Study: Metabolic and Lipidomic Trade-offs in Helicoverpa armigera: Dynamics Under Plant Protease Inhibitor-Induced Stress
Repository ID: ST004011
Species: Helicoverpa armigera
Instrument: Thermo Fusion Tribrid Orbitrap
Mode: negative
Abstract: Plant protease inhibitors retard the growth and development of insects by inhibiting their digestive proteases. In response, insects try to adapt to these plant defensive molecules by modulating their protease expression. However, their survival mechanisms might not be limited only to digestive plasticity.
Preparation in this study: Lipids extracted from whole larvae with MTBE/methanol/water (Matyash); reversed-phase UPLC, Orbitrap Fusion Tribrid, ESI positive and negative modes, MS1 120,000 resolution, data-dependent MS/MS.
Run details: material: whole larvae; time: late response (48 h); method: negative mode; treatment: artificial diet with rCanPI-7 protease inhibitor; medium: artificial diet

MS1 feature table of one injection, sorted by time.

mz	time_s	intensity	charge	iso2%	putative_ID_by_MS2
395.2443	67	2.8e6	1	3
431.2209	67	3.7e5	1	31
285.2074	67	3.7e5	1	-
433.2809	67	3.5e5	1	4
259.1917	67	3.1e5	1	-	C14H27O4-
441.2498	67	3.0e5	1	-	C23H37O8-
457.2812	67	2.2e5	1	-	C24H41O8-
485.2762	67	1.3e5	1	-
293.1760	69	3.7e5	1	-	C17H25O4-
448.3073	72	1.0e6	1	4
463.2706	72	4.1e5	1	5
397.2709	72	1.4e5	1	-
379.2105	72	1.3e5	1	-	C19H32NaO6-
311.2235	74	4.9e6	1	-	C18H31O4-
453.2862	74	1.1e6	1	4
407.2806	74	7.1e5	1	3
431.1843	74	6.1e5	1	3
327.2291	74	5.1e5	1	-	C17H31N2O4-
423.2869	76	6.1e6	1	3	C23H39N2O5-
617.2741	76	9.9e5	1	7	LPI 20:5, C29H47O12P [M-H]-
491.2744	76	2.2e5	-	-
315.2537	76	1.6e5	1	-
593.2742	78	4.0e6	1	6	LPI 18:3, C27H47O12P [M-H]-
265.1482	78	5.6e5	1	4
459.2969	78	4.0e5	1	5	C24H43O8-
661.2618	78	1.2e5	1	9
518.2530	79	2.2e6	1	5	C24H41NO9P-
542.2532	79	4.3e5	1	8
287.2231	81	1.6e5	1	-
661.2771	81	1.4e5	1	7
625.4696	81	1.4e5	1	-
313.2387	83	1.9e7	1	2	C18H33O4-
297.1532	83	9.4e5	1	4	C16H25O3S-
627.4851	83	7.7e5	1	9	C36H67O8-
353.2448	83	4.2e5	1	-	C19H33N2O4-
390.2402	83	2.9e5	1	-
649.4673	83	1.8e5	1	8	C36H66NaO8-
381.2261	85	5.6e5	1	2	C19H34NaO6-
349.2153	85	2.4e5	1	30
313.2276	85	1.3e5	1	-
313.2495	85	1.2e5	-	-
505.2578	87	4.3e5	1	3	LPG 18:3, C24H43O9P [M-H]-
449.2137	87	1.6e5	1	-
569.2739	88	2.3e5	1	6	LPI 16:1, C25H47O12P [M-H]-
391.2622	88	1.2e5	1	-	C20H40O5P-
431.2652	90	3.0e5	1	-
341.2446	90	1.5e5	1	-	C18H33N2O4-
494.2529	92	3.6e5	1	4	C22H41NO9P-
415.2704	92	2.9e5	1	3
536.2999	92	2.3e5	1	5	LPC 16:2, C24H46NO7P [M+HCOO]-
293.2125	94	2.7e5	1	-	C18H29O3-
309.1748	94	1.2e5	1	-
663.2776	95	3.8e5	1	6
425.3027	97	2.1e6	1	4	C23H41N2O5-
379.2607	97	2.9e5	1	-
595.2907	99	1.4e7	1	7
586.3169	101	2.0e5	1	-	LPC 20:5, C28H48NO7P [M+HCOO]-
1116.5670	101	1.2e5	1	18
474.2644	102	2.6e7	1	6
520.2697	102	1.9e7	1	5	C24H43NO9P-
562.3169	102	1.1e7	1	5
311.1693	102	1.8e6	1	5	C17H27O3S-
498.2637	102	5.2e5	1	6	LPE 20:5, C25H42NO7P [M-H]-
995.5408	102	3.9e5	1	17
991.5823	102	3.2e5	1	17
1037.5877	102	2.0e5	1	-
1070.5617	102	1.8e5	1	17
1041.5465	102	1.2e5	1	18
558.2259	102	1.2e5	1	-
949.5353	104	3.1e5	1	15
630.3040	104	2.0e5	1	7	C28H50NNaO11P-
474.2491	104	1.9e5	1	-
474.2448	104	1.8e5	1	-
520.2521	104	1.3e5	-	-
542.2512	106	8.5e5	1	6
474.2566	106	4.0e5	-	-
790.5266	106	2.7e5	1	11
315.2546	108	3.1e6	1	2	C18H35O4-
512.3009	108	4.5e5	1	4
351.2316	108	1.6e5	1	34
405.2767	110	2.4e6	1	4
534.2850	110	1.9e5	1	-	C23H46NNaO9P-
830.5330	110	1.2e5	1	12
507.2740	111	2.6e6	1	4
485.0695	111	2.4e5	1	9
550.3166	111	1.3e5	1	-	LPC 17:2, C25H48NO7P [M+HCOO]-
355.2609	113	4.3e6	1	2	C19H35N2O4-
610.2386	113	2.2e5	1	7
504.2745	115	1.9e5	1	5	C24H43NO8P-
423.2482	115	1.3e5	-	-
367.2606	117	7.0e5	1	2
518.2908	117	2.4e5	1	-	C25H45NO8P-
538.3157	120	2.3e6	1	5
450.2631	120	9.1e5	1	3
293.1798	120	1.5e5	1	-
606.3036	120	1.2e5	1	-
295.2280	122	3.6e6	1	2	C18H31O3-
311.2230	122	4.7e5	1	2	C18H31O4-
559.3131	122	1.8e5	1	6
363.2155	122	1.5e5	1	-	C19H32NaO5-
293.2126	124	1.2e6	1	2
571.2894	124	7.7e5	1	6	LPI 16:0, C25H49O12P [M-H]-
452.2785	126	5.2e5	1	3	C21H43NO7P-
381.2760	127	2.4e6	1	3	C21H37N2O4-
325.1844	127	1.5e6	1	5
496.2684	127	3.4e5	1	3	C22H43NO9P-
433.2362	127	3.2e5	1	-	C21H38O7P-
449.2637	127	1.4e5	-	-
632.3198	135	8.2e5	1	6	C28H52NNaO11P-
526.3158	135	2.1e5	1	-
447.2525	135	1.8e5	1	-
564.3336	136	1.0e8	1	6	C26H50NO7P [M+HCOO]-
1083.6654	136	4.0e6	1	21
504.3106	136	8.3e5	1	4	C25H47NO7P-
565.3052	136	2.3e5	1	-
565.3564	136	1.3e5	-	-
858.5641	136	1.2e5	1	-
476.2805	138	9.3e7	1	4	LPE 18:2, C23H44NO7P [M-H]-
995.6134	138	6.9e6	1	17
597.3061	138	2.1e6	1	6	LPI 18:1, C27H51O12P [M-H]-
564.3230	138	1.3e6	-	-
554.3043	138	3.5e5	1	31
564.3005	138	2.3e5	1	15
279.2335	138	2.1e5	1	-
477.2593	138	1.7e5	-	-
588.3072	138	1.5e5	1	-
477.2989	138	1.2e5	-	-
953.5665	140	2.9e6	1	15
476.2604	140	5.5e5	1	-
476.3064	140	1.9e5	1	-
1063.6020	140	1.8e5	1	17
476.3120	140	1.2e5	1	-
1041.6198	142	1.4e5	1	18
999.5728	142	1.2e5	1	22
522.2852	143	3.1e6	1	5	C24H45NO9P-
369.2768	143	2.8e5	1	2	C20H37N2O4-
407.3060	145	1.2e5	1	-
884.5807	147	2.6e6	1	15
926.6277	147	8.9e5	1	18
297.2442	147	8.0e5	1	2	C18H33O3-
407.3090	147	1.8e5	1	-
407.2932	149	2.8e7	1	4	C23H39N2O4-
485.2831	149	9.0e6	1	5
815.5939	149	2.2e6	1	13
893.5849	149	2.1e6	1	17
443.2696	149	3.0e5	1	30
470.2902	149	2.3e5	1	-
507.2180	149	1.5e5	1	-
567.2723	149	1.3e5	1	-
519.3204	149	1.3e5	1	-
407.2787	152	2.1e5	-	-
552.3327	152	1.6e5	1	-
509.2895	159	5.9e5	1	4
544.2672	163	6.1e5	1	-
395.2921	166	1.2e5	1	5	C22H39N2O4-
339.2003	168	3.7e5	1	5
612.2542	168	2.1e5	1	6
475.2827	168	1.6e5	-	-
700.3071	168	1.5e5	1	8
561.3298	170	4.1e5	1	7
581.3156	170	1.1e5	1	8
366.2652	172	2.7e5	1	-
540.3316	179	1.1e7	1	5
608.3185	179	6.0e5	1	5
676.3062	179	2.4e5	1	-
744.2939	182	1.1e5	1	-
435.2519	188	1.5e5	1	-
383.2920	189	7.0e6	1	3	C21H39N2O4-
451.2793	189	4.5e5	-	-
519.2668	189	1.8e5	-	-
1087.6971	197	9.7e5	1	22
634.3350	197	9.2e5	1	6	C28H54NNaO11P-
566.3383	197	7.8e5	-	-
452.2791	197	7.8e5	1	3	LPE 16:0, C21H44NO7P [M-H]-
566.3240	197	2.9e5	1	6
506.3263	197	2.4e5	1	5
556.3199	197	2.0e5	1	27	C26H52ClNO7P-
1155.6847	197	1.7e5	1	22
904.6419	197	1.5e5	1	12
1061.6818	197	1.2e5	1	18
566.3493	199	3.9e7	1	6	C26H52NO7P [M+HCOO]-
478.3167	199	1.1e5	1	-
478.2959	201	3.0e7	1	4
999.6449	201	1.1e6	1	18
957.5980	201	4.0e5	1	14
478.2875	202	3.8e5	-	-
1067.6323	202	1.6e5	1	18
336.2551	208	1.9e5	1	-
546.2824	210	6.2e5	1	5
888.6102	213	1.7e5	1	17
409.3078	215	8.0e6	1	3	C23H41N2O4-
477.2977	215	2.9e5	-	-
930.6572	215	1.3e5	1	17
592.3624	224	3.8e5	1	7	LPC 20:2, C28H54NO7P [M+HCOO]-
702.3223	225	2.7e5	-	-
614.2694	229	2.1e5	1	6
395.2439	229	1.4e5	1	-
770.3094	229	1.1e5	1	9
682.2568	231	1.2e5	1	-
554.3465	232	3.8e5	1	6
